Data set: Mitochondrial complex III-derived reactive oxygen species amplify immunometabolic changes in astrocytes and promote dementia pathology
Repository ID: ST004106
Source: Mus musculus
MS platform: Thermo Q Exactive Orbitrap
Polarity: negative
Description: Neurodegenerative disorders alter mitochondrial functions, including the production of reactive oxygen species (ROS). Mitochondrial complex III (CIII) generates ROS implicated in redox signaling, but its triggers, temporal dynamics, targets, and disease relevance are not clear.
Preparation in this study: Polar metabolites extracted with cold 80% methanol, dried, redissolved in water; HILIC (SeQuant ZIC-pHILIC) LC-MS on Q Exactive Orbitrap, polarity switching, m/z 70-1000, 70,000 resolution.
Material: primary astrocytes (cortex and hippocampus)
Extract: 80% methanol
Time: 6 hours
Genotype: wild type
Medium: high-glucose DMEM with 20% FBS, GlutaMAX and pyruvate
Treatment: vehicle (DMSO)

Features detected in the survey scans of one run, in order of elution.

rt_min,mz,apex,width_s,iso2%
8.88,217.003,1.8e5,164,-
8.88,299.073,6.1e4,17,-
8.88,199.072,3.5e4,20,-
8.88,277.033,3.5e4,23,-
8.88,195.045,2.8e4,21,-
8.90,308.098,1.5e5,15,-
8.90,360.097,1.0e5,6,-
8.90,343.049,1.0e5,24,-
8.90,205.052,9.3e4,23,-
8.90,322.069,7.4e4,20,-
8.90,180.073,6.9e4,15,-
8.90,225.055,5.2e4,22,-
8.90,132.066,4.4e4,32,-
8.90,528.139,4.2e4,15,-
8.90,141.023,3.3e4,20,-
8.90,158.939,3.1e4,33,-
8.90,397.115,2.7e4,6,-
8.92,263.097,3.7e5,12,-
8.92,281.107,3.1e5,8,-
8.92,208.119,2.1e5,8,-
8.92,425.177,2.1e5,10,17
8.92,324.093,1.4e5,10,-
8.92,485.199,1.0e5,10,-
8.92,213.025,9.2e4,21,-
8.92,74.025,8.4e4,23,-
8.92,304.125,8.3e4,8,-
8.92,313.026,6.6e4,26,-
8.92,446.136,6.3e4,12,-
8.92,283.166,6.2e4,6,-
8.92,346.161,5.6e4,8,-
8.92,365.169,5.3e4,6,-
8.92,365.156,4.5e4,7,-
8.92,233.086,4.2e4,15,-
8.92,83.014,4.0e4,21,-
8.92,119.050,4.0e4,12,-
8.92,364.146,3.9e4,10,-
8.92,232.037,3.3e4,19,-
8.94,144.030,3.7e5,13,-
8.94,239.077,2.4e5,18,-
8.94,149.045,2.4e5,18,-
8.94,126.020,2.4e5,26,-
8.94,171.015,1.7e5,22,-
8.94,85.029,1.6e5,22,-
8.94,464.240,1.5e5,7,-
8.94,319.143,8.6e4,10,-
8.94,95.014,7.4e4,16,-
8.94,546.228,7.4e4,10,-
8.94,425.190,6.4e4,8,-
8.94,198.090,6.1e4,11,-
8.94,447.159,4.3e4,11,-
8.94,589.170,3.9e4,10,-
8.94,171.027,3.8e4,26,-
8.94,203.067,3.7e4,11,-
8.94,150.019,3.5e4,62,-
8.94,228.049,3.5e4,8,-
8.94,447.138,3.2e4,5,-
8.94,171.077,3.2e4,19,-
8.94,91.778,3.1e4,7,-
8.94,346.056,2.9e4,26,-
8.94,405.104,2.8e4,12,-
8.94,424.126,2.8e4,7,-
8.96,259.130,2.0e5,13,-
8.96,261.046,1.5e5,21,-
8.96,383.122,1.2e5,12,-
8.96,159.015,9.3e4,29,-
8.96,567.188,8.8e4,10,-
8.96,344.072,7.9e4,22,-
8.96,507.181,6.7e4,10,-
8.96,144.038,6.4e4,15,-
8.96,225.061,5.1e4,23,-
8.96,236.077,4.3e4,12,-
8.96,202.048,4.3e4,21,-
8.96,176.002,4.0e4,15,-
8.96,233.033,3.4e4,21,-
8.96,200.950,2.9e4,79,-
8.98,204.026,1.6e5,182,-
8.98,443.132,1.2e5,15,-
8.98,324.075,9.9e4,18,-
8.98,182.070,8.3e4,13,-
8.98,272.054,6.6e4,17,-
8.98,265.044,5.7e4,15,-
8.98,278.043,5.2e4,16,-
8.98,606.113,4.4e4,15,-
8.98,547.168,3.6e4,7,-
8.98,463.093,3.6e4,16,-
8.98,298.033,3.0e4,17,-
8.98,263.044,3.0e4,15,-
9.00,203.029,3.0e5,202,14
9.00,231.036,2.3e5,22,-
9.00,282.033,1.5e5,24,-
9.00,344.060,1.3e5,19,-
9.00,261.059,9.7e4,23,-
9.00,524.108,8.7e4,18,33
9.00,323.065,6.8e4,21,-
9.00,465.112,6.0e4,16,-
9.00,195.015,3.5e4,19,-
9.00,276.054,3.0e4,13,-
9.02,403.058,3.5e5,24,26
9.02,404.081,1.9e5,21,-
9.02,442.120,1.8e5,17,-
9.02,403.070,1.3e5,23,-
9.02,153.017,1.1e5,23,-
9.02,464.089,1.1e5,24,-
9.02,226.083,9.0e4,11,-
9.02,181.060,6.7e4,15,-
9.02,426.063,5.0e4,26,-
9.02,215.042,4.8e4,15,-
9.02,285.033,3.8e4,82,-
9.02,238.025,3.6e4,21,-
9.02,201.041,2.9e4,26,-
9.02,508.065,2.8e4,11,-
9.04,141.004,3.6e4,24,-
9.04,304.977,3.5e4,10,-
9.04,486.069,3.3e4,12,-
9.04,242.080,2.9e4,12,-
9.06,306.968,1.1e5,18,-
9.06,185.022,5.5e4,12,-
9.06,545.069,5.0e4,16,47
9.06,278.981,5.0e4,15,-
9.06,112.922,4.5e4,41,-
9.06,425.053,3.2e4,26,-
9.06,141.023,3.1e4,15,-
9.06,141.012,3.1e4,45,-
9.06,145.087,2.9e4,20,-
9.08,361.007,5.2e4,17,-
9.08,465.093,4.7e4,43,-
9.08,395.029,4.7e4,28,-
9.08,305.054,4.3e4,14,-
9.10,485.062,9.0e4,23,-
9.10,627.073,2.8e4,9,-
9.12,175.072,5.7e4,12,-
9.12,383.029,3.2e4,30,-
9.14,201.018,9.5e4,33,-
9.14,125.044,4.6e4,98,-
9.14,150.023,4.2e4,10,-
9.16,126.987,3.8e4,19,-
9.18,168.078,1.9e5,13,-
9.18,485.047,9.9e4,30,-
9.18,592.014,3.8e4,24,-
9.18,651.022,3.5e4,20,-
9.20,487.046,5.4e4,26,-
9.20,310.089,2.9e4,16,-
9.22,171.041,3.8e4,19,-
9.22,525.040,2.8e4,23,-
9.25,425.040,2.5e5,33,28
9.25,591.013,6.8e4,26,-
9.25,486.049,5.4e4,29,-
9.25,567.050,4.8e4,28,-
9.25,193.013,3.7e4,18,-
9.27,173.093,3.7e5,13,-
9.27,320.971,3.9e4,33,-
9.27,157.031,2.9e4,11,-
9.27,653.019,2.9e4,15,-
9.29,102.056,3.5e5,25,-
9.29,299.048,1.4e5,18,13
9.29,145.062,6.3e4,11,-
9.29,255.096,3.2e4,11,-
9.29,303.023,3.0e4,30,-
9.29,593.011,2.8e4,28,-
9.31,239.040,2.2e5,16,-
9.31,238.093,1.7e5,19,-
9.31,171.066,1.3e5,19,-
9.31,220.032,5.0e4,16,-
9.31,361.039,3.4e4,15,-
9.31,214.995,3.3e4,13,-
9.31,315.105,2.9e4,13,-
9.33,114.031,2.7e5,20,-
9.33,405.073,1.7e5,15,26
9.33,381.051,1.5e5,18,15
9.33,158.034,8.4e4,15,-
9.33,140.010,7.8e4,19,-
9.33,463.055,6.3e4,18,-
9.33,173.057,5.4e4,13,-
9.33,339.115,4.9e4,13,-
9.33,262.996,4.5e4,15,-
9.33,547.084,4.0e4,16,-
9.33,489.074,3.4e4,15,-
9.33,352.092,3.4e4,68,-
9.33,161.009,3.0e4,16,-
9.35,323.083,3.7e5,15,13
9.35,263.062,3.4e5,15,15
9.35,241.093,2.3e5,15,-
9.35,285.045,2.0e5,15,-
9.35,370.140,1.6e5,10,-
9.35,345.065,9.7e4,15,-
9.35,97.004,8.1e4,20,-
9.35,321.042,5.8e4,16,-
9.35,508.044,5.1e4,29,-
9.35,239.027,4.4e4,15,-
9.37,405.086,6.3e4,18,-
9.37,163.061,4.9e4,19,-
9.37,242.014,3.8e4,16,-
9.37,427.067,3.0e4,15,-
9.39,172.958,2.9e5,29,-
9.39,487.077,1.2e5,15,-
9.39,208.934,1.1e5,25,-
9.39,216.099,9.6e4,13,-
9.39,284.049,5.2e4,18,-
9.39,363.022,4.6e4,13,-
9.39,260.998,4.5e4,15,-
9.39,272.883,4.0e4,20,-
9.39,280.997,3.5e4,14,-
9.39,323.095,3.2e4,14,-
9.41,235.953,8.4e4,20,-
9.41,181.079,6.1e4,16,-
9.41,210.931,4.8e4,25,-
9.41,509.040,3.7e4,31,-
9.41,173.957,3.0e4,26,-
9.43,507.043,1.1e5,28,-
9.43,367.028,4.6e4,35,-
9.43,286.003,4.0e4,36,-
9.46,181.009,5.5e4,29,-
9.46,232.979,4.3e4,28,-
9.46,455.097,3.8e4,15,-
9.46,529.037,2.8e4,11,-
9.48,365.031,3.7e5,41,-
9.48,142.026,3.4e4,85,-
9.48,192.911,3.1e4,25,-
9.50,170.997,1.6e5,26,-
9.50,447.034,1.2e5,36,-
9.50,239.060,6.7e4,16,-
9.50,175.072,4.3e4,10,-
9.50,136.048,2.8e4,40,-
9.52,195.906,1.0e5,26,-
9.52,141.022,3.1e4,13,-
9.52,531.004,3.0e4,30,-
9.54,245.043,1.4e5,33,-
9.54,366.033,7.6e4,39,-
9.54,370.124,5.5e4,20,-
9.54,463.009,3.5e4,21,-
9.56,285.026,1.7e5,147,-
9.56,201.035,6.5e4,22,-
9.56,260.963,6.4e4,30,-
9.56,143.021,5.7e4,62,-
9.56,247.040,5.1e4,23,-
9.56,118.969,4.1e4,42,-
9.56,627.073,3.6e4,7,-
9.56,448.037,3.1e4,29,-
9.58,368.124,1.1e5,15,-
9.58,299.002,6.1e4,44,-
9.58,141.023,3.5e4,5,-
9.58,342.966,3.4e4,21,-
9.58,325.039,2.8e4,7,-
9.60,164.039,2.0e5,20,-
9.60,252.066,1.1e5,14,-
9.60,85.014,5.8e4,12,-
9.60,447.021,5.3e4,11,-
9.60,178.960,3.8e4,27,-
9.60,183.024,3.7e4,10,-
9.60,306.050,3.3e4,10,-
9.62,403.070,2.5e5,12,-
9.62,365.019,1.2e5,11,24
9.62,223.007,1.1e5,11,-
9.62,305.023,1.0e5,21,-
9.62,485.061,9.7e4,11,33
9.62,201.038,6.9e4,24,-
9.62,305.010,6.1e4,10,-
9.62,467.050,3.4e4,7,-
9.62,277.050,3.4e4,12,-
9.64,403.058,3.3e5,11,32
9.64,223.020,3.2e5,15,-
9.64,278.981,2.0e5,14,-
9.64,343.049,2.0e5,14,-
9.64,321.080,1.6e5,16,-
9.64,117.929,1.3e5,36,-
9.64,178.973,1.3e5,12,-
9.64,463.079,1.2e5,11,30
9.64,153.017,1.1e5,11,-
9.64,359.023,7.3e4,12,-
9.64,114.934,6.1e4,32,-
9.64,441.026,4.3e4,9,-
9.64,419.044,3.6e4,6,-
9.64,130.014,3.0e4,146,-
9.64,165.019,2.9e4,44,-
9.66,156.991,2.5e5,119,-
9.66,261.058,1.4e5,15,-
9.66,258.982,1.1e5,25,-
9.66,425.053,1.1e5,11,-
9.66,171.015,1.1e5,11,-
9.66,260.980,1.1e5,22,-
9.66,231.036,1.1e5,12,-
9.66,238.981,6.7e4,35,-
9.66,196.028,6.6e4,9,-
9.66,545.084,4.4e4,6,-
9.66,118.927,4.0e4,31,-
9.68,275.054,1.4e5,10,-
9.68,215.047,8.7e4,20,-
9.68,179.035,7.1e4,15,-
9.68,89.021,6.8e4,6,-
9.68,215.117,4.9e4,10,-
9.68,302.073,4.5e4,11,-
9.68,215.016,4.5e4,12,-
9.68,113.020,2.8e4,8,-
9.70,215.024,2.6e5,12,-
9.70,187.097,2.2e5,13,-
9.70,462.096,1.1e5,10,-
9.70,215.019,1.1e5,20,-
9.70,427.126,9.9e4,10,-
9.70,480.124,9.8e4,13,-
9.70,217.021,8.5e4,12,-
9.70,217.019,8.1e4,13,-
9.70,307.084,8.1e4,12,-
9.70,146.082,6.7e4,12,-
9.70,171.027,6.4e4,13,-
9.70,215.050,5.3e4,15,-
9.70,119.039,4.5e4,13,-
9.70,792.573,4.4e4,11,-
9.70,217.015,3.3e4,12,-
9.70,253.093,3.3e4,17,-
9.72,293.068,8.3e4,9,-
9.72,158.910,7.9e4,18,-
9.72,885.547,7.4e4,12,-
9.72,660.172,6.0e4,12,-
9.72,326.145,5.4e4,11,-
9.72,103.029,5.2e4,8,-
9.72,214.950,4.9e4,18,-
9.72,243.049,4.1e4,14,-
9.72,191.049,3.6e4,6,-
9.72,143.046,3.6e4,65,-
9.72,110.036,3.5e4,49,-
9.74,463.093,3.7e5,13,-
9.74,344.102,2.3e5,13,-
9.74,211.039,1.9e5,11,-
9.74,282.033,1.8e5,20,-
9.74,540.132,1.5e5,11,-
9.74,132.066,1.1e5,10,-
9.74,121.039,1.1e5,28,-
9.74,480.108,8.0e4,7,-
9.74,119.030,6.3e4,11,-
9.74,222.044,5.5e4,9,-
9.74,173.057,5.4e4,20,-
9.74,407.166,5.1e4,7,-
9.74,797.232,3.6e4,11,-
9.74,374.075,3.0e4,12,-
9.76,285.082,3.0e5,9,-
9.76,308.098,1.9e5,20,-
9.76,274.177,1.9e5,8,-
9.76,179.045,1.4e5,22,-
9.76,454.240,1.2e5,9,-
9.76,272.062,1.1e5,19,-
9.76,239.140,6.4e4,29,-
9.76,329.109,5.5e4,6,-
9.76,91.778,5.5e4,33,-
9.76,142.014,5.2e4,13,-
9.76,299.098,4.5e4,14,-
9.76,575.224,4.3e4,6,-
9.76,161.036,4.2e4,15,-
9.78,211.083,3.4e5,20,-
9.78,417.188,1.4e5,19,-
9.78,244.056,1.3e5,24,-
9.78,115.029,9.0e4,11,-
9.78,104.035,7.2e4,21,-
9.78,360.131,6.9e4,11,-
9.78,154.026,5.9e4,7,-
9.78,197.022,5.3e4,15,-
9.78,226.065,4.6e4,11,-
9.78,88.012,4.4e4,42,-
9.78,188.093,4.3e4,13,-
9.80,203.104,2.8e5,11,-
9.80,319.091,1.8e5,16,-
9.80,217.119,1.7e5,11,-
9.80,239.115,1.3e5,12,-
9.80,754.285,1.2e5,13,-
9.80,107.035,1.1e5,31,-
9.80,912.319,7.4e4,9,-
9.80,383.167,7.4e4,6,-
9.80,766.537,7.3e4,11,-
9.80,397.182,7.1e4,9,-
9.80,385.115,6.6e4,12,-
9.80,293.076,6.5e4,14,-
9.80,178.992,6.1e4,12,-
9.80,201.016,5.9e4,13,-
9.80,253.056,4.5e4,9,-
9.80,86.033,4.5e4,9,-
9.80,886.550,4.4e4,19,-
9.82,179.064,2.5e5,27,-
9.82,253.009,2.4e5,17,-
9.82,655.220,1.5e5,13,-
9.82,715.230,1.2e5,8,-
9.82,835.279,9.4e4,12,-
9.82,529.164,6.7e4,9,-
9.82,371.119,6.4e4,12,-
9.82,414.093,5.9e4,11,-
9.82,376.137,5.5e4,9,-
9.82,162.031,4.6e4,15,-
9.84,830.322,2.5e5,12,-
9.84,294.069,2.3e5,16,-
9.84,428.108,1.3e5,11,-
9.84,220.082,1.2e5,9,-
9.84,328.116,1.1e5,16,-
9.84,269.088,1.1e5,25,-
9.84,145.062,1.1e5,15,-
9.84,79.031,1.0e5,11,-
9.84,349.161,1.0e5,16,-
9.84,832.300,9.9e4,8,-
9.84,381.187,8.4e4,12,-
9.84,291.027,7.4e4,9,-
9.84,257.043,7.0e4,8,-
9.84,172.061,5.9e4,9,-
9.84,168.043,5.8e4,7,-
